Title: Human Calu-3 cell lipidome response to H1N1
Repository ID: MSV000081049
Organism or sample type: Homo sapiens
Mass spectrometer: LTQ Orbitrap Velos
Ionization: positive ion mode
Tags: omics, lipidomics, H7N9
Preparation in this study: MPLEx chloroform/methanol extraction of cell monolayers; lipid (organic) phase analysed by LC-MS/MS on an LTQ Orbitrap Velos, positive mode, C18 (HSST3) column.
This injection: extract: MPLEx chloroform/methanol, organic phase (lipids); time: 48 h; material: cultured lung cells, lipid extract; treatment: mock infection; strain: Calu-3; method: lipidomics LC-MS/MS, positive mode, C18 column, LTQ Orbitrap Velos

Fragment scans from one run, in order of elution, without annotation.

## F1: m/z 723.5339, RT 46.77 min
723.5345	36
664.4583	368
540.4673	999
184.0709	50
146.9798	139

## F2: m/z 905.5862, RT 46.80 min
388.0273	116
328.9546	152
304.9965	59
286.9868	999
184.0708	67

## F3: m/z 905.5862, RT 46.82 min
888.6294	72
887.8195	207
861.4907	43
849.6030	60
847.6425	67
846.5682	167
845.9304	125
842.4360	51
743.8971	51
687.4100	71
651.2534	49
645.6431	40
641.2570	55
623.2694	71
606.4830	44
388.0175	166
328.9067	39
286.9525	999

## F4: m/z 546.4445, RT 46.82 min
291.2307	47
247.2020	87
165.0899	55
133.0844	107
121.0633	113
100.1109	999

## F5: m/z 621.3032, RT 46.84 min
621.3006	999
565.2402	28
509.1779	233
453.1167	116
433.1485	287
377.0867	42
335.1729	124
279.1107	151
271.2020	211
244.9935	21
243.1711	34
241.1917	23
223.0489	100
215.1400	90
213.1606	30
193.0388	22
159.0784	44
147.1149	39

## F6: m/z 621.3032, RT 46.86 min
585.6292	36
566.2946	31
565.2848	999
509.2288	423
434.2590	81
433.2281	306
351.2068	35
335.1874	228
295.2736	35
279.0037	36
271.2235	75
215.1906	54

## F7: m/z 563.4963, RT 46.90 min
563.4954	999
391.4075	68
282.9704	36
251.2336	153
239.2335	104
233.2234	72
151.1460	73
149.1306	109
137.1307	105
135.1151	227
123.1154	193
121.0997	214
111.1155	98
109.0999	325
107.0842	61
97.1001	208
95.0845	483
93.0688	57

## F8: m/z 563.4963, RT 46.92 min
554.6844	79
546.4428	108
545.4507	999
520.5316	89
507.2819	161
489.5908	161
475.2760	83
423.1011	398
409.5001	219
321.2600	74
313.3186	89
281.1212	84
275.1406	92
265.2900	135
253.3032	84
251.1597	680
239.1961	275
149.1152	80

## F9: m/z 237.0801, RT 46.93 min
237.0806	71
195.0339	999
134.9771	105
116.9668	786

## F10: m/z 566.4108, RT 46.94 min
425.3936	999
394.3990	121
184.0710	85
155.0086	50
109.0999	36
104.1058	258
95.0845	54

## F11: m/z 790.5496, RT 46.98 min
747.6818	420
731.5138	506
730.4678	270
729.5787	780
681.7650	129
649.5276	597
607.5784	451
605.7487	140
570.5225	258
524.4716	192
518.5843	198
506.3415	129
488.4590	180
424.2374	149
380.3195	161
326.1660	132
313.0228	122
184.1019	999

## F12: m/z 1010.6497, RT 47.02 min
992.6434	999
930.9318	53
922.8503	33
830.6462	48
823.5992	32
811.5647	49
728.6644	33
686.5265	30
668.6453	61
524.5068	68
506.5844	133
458.1747	45
411.9325	31

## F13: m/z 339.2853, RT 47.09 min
339.2854	999
265.2495	83
247.2383	60
163.1461	107
149.1305	253
139.1101	68
135.1151	402
125.0946	89
123.1154	185
121.0997	522
111.1156	188
111.0793	91
109.0999	466
107.0843	241
97.1001	496
97.0637	110
95.0845	657
93.0688	188

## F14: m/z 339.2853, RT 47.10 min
321.3893	225
283.0910	54
266.3139	84
265.2496	999
247.2716	612
195.1729	118
191.1336	69
177.1304	94
163.1343	65
149.0496	64
139.0123	126
137.1308	51
135.0676	154
123.1390	118
121.1578	216
109.1073	139
97.0249	56
83.0937	45

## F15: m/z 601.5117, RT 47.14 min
601.5111	999
339.2852	140
265.2491	88
239.2338	84
163.1461	211
161.1306	82
149.1306	119
137.1306	99
135.1152	224
133.0995	93
123.1154	206
121.0997	308
109.0999	411
107.0842	230
97.1001	206
95.0845	655
93.0688	299
91.0532	88

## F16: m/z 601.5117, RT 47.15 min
583.4579	67
527.5656	167
345.2457	562
339.2395	999
327.2293	79
319.2121	206
289.2069	109
271.2973	88
265.2455	234
263.2396	118
247.2429	66
245.2271	71
239.2791	141
229.1021	72
203.0213	54
189.0923	58
175.1164	62
163.0913	82

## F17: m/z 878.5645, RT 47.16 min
861.5420	279
860.5214	325
820.7045	144
819.6896	999
793.6223	690
791.5137	819
773.4781	97
745.7373	70
730.5032	100
729.6947	99
695.3837	73
683.6333	107
661.2688	80
615.4548	111
577.5179	109
547.5511	90
473.5343	73
286.9717	169

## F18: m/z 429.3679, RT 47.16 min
429.3672	327
401.3369	47
303.2284	46
289.2127	41
275.1970	32
247.1664	36
233.1505	66
219.1351	108
205.1196	150
201.1248	38
191.1041	121
177.0887	97
175.1095	59
165.0889	999
163.1097	179
149.0942	75
98.9831	77
95.0845	32

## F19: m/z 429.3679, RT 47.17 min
429.3713	56
411.3733	414
401.3559	340
373.2909	63
359.2455	50
331.2871	45
318.9008	202
317.2772	49
303.1828	51
289.1716	47
233.0957	46
219.0916	115
205.0486	233
201.1361	50
191.0456	63
175.0723	75
165.0313	999
163.0520	172

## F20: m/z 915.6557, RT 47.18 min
899.7227	51
897.8242	100
795.6432	75
770.3794	99
753.4995	34
655.1163	51
625.7223	37
469.3820	999

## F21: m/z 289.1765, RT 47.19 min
273.2331	154
272.2020	204
271.2577	999
261.1058	178
253.2010	348
247.1845	147
235.9320	72
229.0607	240
228.2506	260
224.9857	181
191.1658	203
179.0937	135
159.1763	88
151.1723	85
114.0075	76
109.1099	46
107.1202	73

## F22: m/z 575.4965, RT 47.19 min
575.4969	999
313.2696	117
265.2495	137
239.2339	59
237.2182	118
219.2080	85
163.1461	78
149.1307	154
137.1308	134
135.1152	334
123.1154	221
121.0997	373
111.1157	111
109.1000	370
107.0843	121
97.1001	241
95.0845	574
93.0688	118

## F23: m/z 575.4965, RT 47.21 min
557.4479	159
519.5046	96
501.5815	314
339.3051	455
321.3533	154
319.3574	317
313.2535	999
311.2906	145
293.3076	90
265.2131	866
263.1977	192
247.1947	158
245.2034	109
239.2193	141
237.1935	669
219.2409	183
149.1943	139
135.0717	220

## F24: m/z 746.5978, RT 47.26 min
728.5090	75
694.8639	85
691.3512	75
688.4329	60
685.7472	76
626.3400	106
618.5099	152
605.6726	63
601.4241	73
591.4189	113
590.1116	97
588.9827	84
568.5835	58
507.6659	80
506.1701	131
478.2214	102
364.3444	104
184.0389	999

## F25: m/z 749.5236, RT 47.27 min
731.5114	186
730.6626	122
729.3295	146
712.5455	198
694.5658	95
691.4064	256
690.4956	241
667.2755	93
664.3716	116
582.4576	95
436.2870	174
385.2707	101
354.3399	99
313.3878	999
241.2264	86
186.1205	89
185.0372	323
184.0562	518

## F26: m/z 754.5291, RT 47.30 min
743.6716	139
736.8701	338
735.9562	149
725.6344	105
696.5209	170
695.5647	942
691.6165	201
682.4646	42
639.8317	210
625.7147	79
540.6216	98
501.5305	104
462.4568	63
451.4873	71
441.4099	88
418.4286	99
389.1040	90
184.0165	999

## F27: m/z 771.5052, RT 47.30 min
459.2426	135
433.2268	159
361.2670	62
339.2851	876
313.2699	999
257.2444	48
195.0003	126
185.0746	56
184.0710	429
135.1152	33
123.1154	30
120.9647	570
109.1000	49
97.1001	34
95.0845	69

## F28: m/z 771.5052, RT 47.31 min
753.5204	107
459.2284	999
433.2129	845
361.3446	31
339.3335	42
313.2911	76

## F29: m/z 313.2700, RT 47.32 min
313.2698	999
257.2441	139
239.2337	49
221.2236	10
183.0993	9
165.1615	7
151.1462	10
137.1307	21
135.1148	7
129.0527	7
123.1154	55
117.0895	9
111.1155	12
111.0426	7
109.0999	93
103.0741	21
97.1001	42
95.0845	115

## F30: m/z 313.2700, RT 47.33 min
257.2654	719
239.2487	999
229.0844	58
221.1951	255
179.1206	87
123.1356	255
121.0950	41
109.1197	106
81.0398	93

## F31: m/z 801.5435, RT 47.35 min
784.6328	523
783.7738	588
762.8871	161
743.6075	157
742.5663	594
738.6266	142
699.6567	150
671.5631	309
660.6158	135
626.8484	200
615.9806	149
578.3444	134
561.4948	171
526.4335	140
497.5800	180
219.1456	971
203.1239	223
184.0763	999

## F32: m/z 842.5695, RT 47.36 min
824.5997	999
810.5726	246
804.5707	384
787.5731	423
783.7762	306
778.9125	299
744.7249	229
741.6458	400
731.2189	414
714.5144	512
701.7366	662
657.8080	489
641.9791	352
575.4678	252
537.3374	398
463.2286	249
444.8824	264
341.3352	330

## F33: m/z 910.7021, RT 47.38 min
834.6623	62
785.0572	67
711.9719	72
660.4024	77
650.5026	76
608.0686	66
601.2468	73
504.4168	64
469.3166	70
421.7337	72
285.0183	93
284.0174	159
283.0147	425
260.7771	62
260.7405	62
248.2710	64
184.0710	999
96.9201	63

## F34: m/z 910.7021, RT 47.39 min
893.7518	127
892.6749	280
874.7949	95
851.9204	79
850.6802	120
824.7209	66
823.5717	132
811.5718	72
765.7449	57
749.2578	79
651.4780	90
650.6232	999
649.6760	117
648.6310	219
628.5488	85
627.4950	63
429.0298	67
283.0300	288

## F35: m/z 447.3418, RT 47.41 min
307.1157	167
289.1086	999
288.1616	44
141.0406	501
99.0595	96
85.0850	74

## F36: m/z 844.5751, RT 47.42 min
574.1616	32
520.5010	69
504.5054	50
282.2751	102
264.2655	928
255.2298	38
252.2657	98
184.0710	999
176.8616	33

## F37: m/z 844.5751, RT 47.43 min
826.7622	246
801.5862	76
788.4121	69
786.5942	75
785.4678	85
724.6335	115
682.4877	117
659.6423	999
563.2806	80
562.5757	151
561.5640	70
560.2074	78
520.5227	586
513.7115	118
504.5818	150
502.5001	820
264.2480	577
184.0830	180

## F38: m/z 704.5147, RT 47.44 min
687.5788	87
669.9925	35
185.1058	130
183.9852	999

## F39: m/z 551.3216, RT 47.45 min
439.1977	838
383.1364	999
327.0740	431

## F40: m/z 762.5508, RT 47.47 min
621.5370	388
603.5270	386
339.2852	369
308.2910	32
265.2494	158
247.2390	55
186.0751	31
185.0747	74
184.0711	999
149.1305	30
135.1152	44
121.0997	41
109.1000	32
97.1002	33
95.0845	39

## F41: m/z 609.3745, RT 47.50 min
591.3643	298
553.0522	119
549.5323	65
538.3344	196
534.0422	73
509.1734	177
421.1984	288
413.2184	59
369.2852	133
367.2834	176
325.2229	58
311.3184	87
293.2426	67
291.3405	107
285.2869	96
281.2406	999
219.0733	111
210.9665	133

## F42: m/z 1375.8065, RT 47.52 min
1358.8011	561
1347.2549	541
1332.8993	655
1330.0326	999
1328.1725	770
1286.9303	625
1241.3080	207
1190.2494	144
1030.8230	445
1010.9326	592
939.8823	795
687.5287	918
549.5398	274
544.9030	411
540.6000	595

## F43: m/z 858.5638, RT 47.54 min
841.5613	329
840.6163	341
826.8213	173
802.6256	109
799.6151	751
771.6725	135
697.5476	684
673.6216	651
659.4470	923
631.4299	595
603.2293	189
602.3419	288
598.5233	999
576.4193	341
284.0039	138
283.0052	778
207.9438	136
184.0438	913

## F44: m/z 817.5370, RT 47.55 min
370.3033	31
327.2494	31
283.0150	208
219.1713	580
198.9714	207
185.0744	115
184.0709	999
163.1091	45
124.9982	61

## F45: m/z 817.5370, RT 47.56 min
809.1294	221
800.4835	110
799.8196	435
781.7273	84
758.6544	204
743.6252	106
688.3778	261
663.5530	150
655.5295	89
634.4594	169
599.4771	93
575.5936	98
537.3708	90
535.5084	999
463.3525	80
449.0620	79
283.0815	703
199.0492	142

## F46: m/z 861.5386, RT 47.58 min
845.7827	177
844.6586	999
806.5483	132
802.6315	43
786.7834	47
777.6666	48
775.6522	60
764.8059	43
724.3606	85
700.4257	58
677.5758	51
657.5697	40
641.7063	54
606.4853	49
602.7227	72
520.5637	83
495.4607	41
380.4005	43

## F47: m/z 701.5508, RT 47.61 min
684.7117	353
683.6588	219
664.2153	123
643.3988	114
641.4041	126
620.3859	196
614.5931	51
602.4374	79
524.5771	81
519.6743	42
508.1569	78
503.3015	75
484.3895	255
471.4055	39
450.5037	48
423.9903	40
185.1277	210
183.9901	999

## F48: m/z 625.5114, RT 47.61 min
625.5098	990
341.3010	632
339.2851	999
203.1767	294
135.1152	347
133.0996	394
131.0840	416
123.1154	225
121.0997	484
119.0842	592
117.0686	281
109.1000	525
107.0844	344
105.0687	469
97.1002	277
95.0845	883
93.0689	429
91.0532	586

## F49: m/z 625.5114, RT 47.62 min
437.2348	35
341.3912	526
339.2785	999
337.3307	56
313.2480	110
269.2890	73
203.1659	43
201.1680	32

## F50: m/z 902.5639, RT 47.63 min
885.7048	586
884.6854	999
873.0439	418
870.5808	595
866.6156	429
846.3605	393
843.6292	937
822.8693	694
797.8182	467
782.6942	420
779.7035	333
744.7069	299
738.4596	377
660.5355	368
640.5880	316
564.5560	283
308.7529	409
302.0603	278

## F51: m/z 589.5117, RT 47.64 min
589.5114	999
265.2491	248
251.2337	262
247.2387	113
233.2232	137
163.1462	169
151.1461	125
149.1306	337
137.1307	137
135.1151	709
123.1154	294
121.0997	765
111.1156	286
109.0999	588
107.0843	230
97.1001	494
95.0845	927
93.0688	200

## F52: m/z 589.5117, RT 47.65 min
572.4611	96
571.4778	173
570.7885	67
528.3482	73
515.5578	386
339.3928	86
321.3321	347
307.2596	203
265.2063	999
252.2319	68
251.2218	999
247.1604	228
233.2119	129
165.1241	95
163.1306	133
151.0650	76
149.1582	74
135.0772	128

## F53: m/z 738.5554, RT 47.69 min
732.5493	161
680.5569	640
679.7290	213
619.8131	149
603.7632	977
592.6102	196
572.6913	185
529.3600	136
483.2873	239
401.3942	161
321.3742	139
303.2545	922
265.3214	815
251.1872	138
205.0672	155
203.1076	197
184.0735	999
155.0210	155

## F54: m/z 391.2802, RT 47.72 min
373.3550	151
334.3997	72
279.1736	693
250.8628	160
209.1031	167
205.1986	96
195.1027	88
169.1000	125
155.9482	124
149.0211	999
113.0876	269
89.0310	55

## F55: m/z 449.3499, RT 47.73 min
433.1160	36
432.2411	42
431.3557	315
393.2127	46
391.2747	49
389.2325	44
309.2863	130
308.1915	228
307.2531	53
291.1161	999
290.1339	887
289.0604	334
149.0574	45
143.0487	158
142.0989	449
141.1342	549
99.0985	134
86.1075	39

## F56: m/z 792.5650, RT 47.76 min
775.6099	118
774.4996	634
769.4512	176
748.5359	142
733.6552	472
732.3431	101
696.2645	88
674.2120	124
651.7104	286
607.7011	134
518.5874	104
492.5245	102
481.3394	135
463.2359	271
455.2908	117
437.3584	609
185.0347	108
184.0049	999

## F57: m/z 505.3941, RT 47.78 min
496.9498	999
489.1758	79
488.5112	621
487.5161	859
469.4694	220
464.2385	231
461.2466	66
447.3722	160
445.2418	67
437.2479	90
431.4931	65
429.2096	179
428.3022	74
293.2406	110
283.0586	61
207.0709	78
187.0890	93
163.0984	70

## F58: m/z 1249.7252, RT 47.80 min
1047.7072	210
1046.7306	773
885.6737	245
884.6937	999

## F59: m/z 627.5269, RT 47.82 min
345.3500	999
342.3711	421
341.3847	299
339.3190	218
327.3026	123
321.3208	339
315.2857	146
289.2503	279
271.1984	157
265.2058	245
247.2840	201
215.1689	150
201.1538	179
189.2175	150
163.2137	140
161.1211	115
159.1014	175
149.1498	116

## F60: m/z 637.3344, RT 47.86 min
637.3329	999
581.2335	123
525.1716	50
431.1689	478
393.0822	20
385.2087	41
375.1072	75
367.1984	150
353.1828	17
337.1882	56
311.1367	99
281.1265	45
255.0748	22
184.0708	85
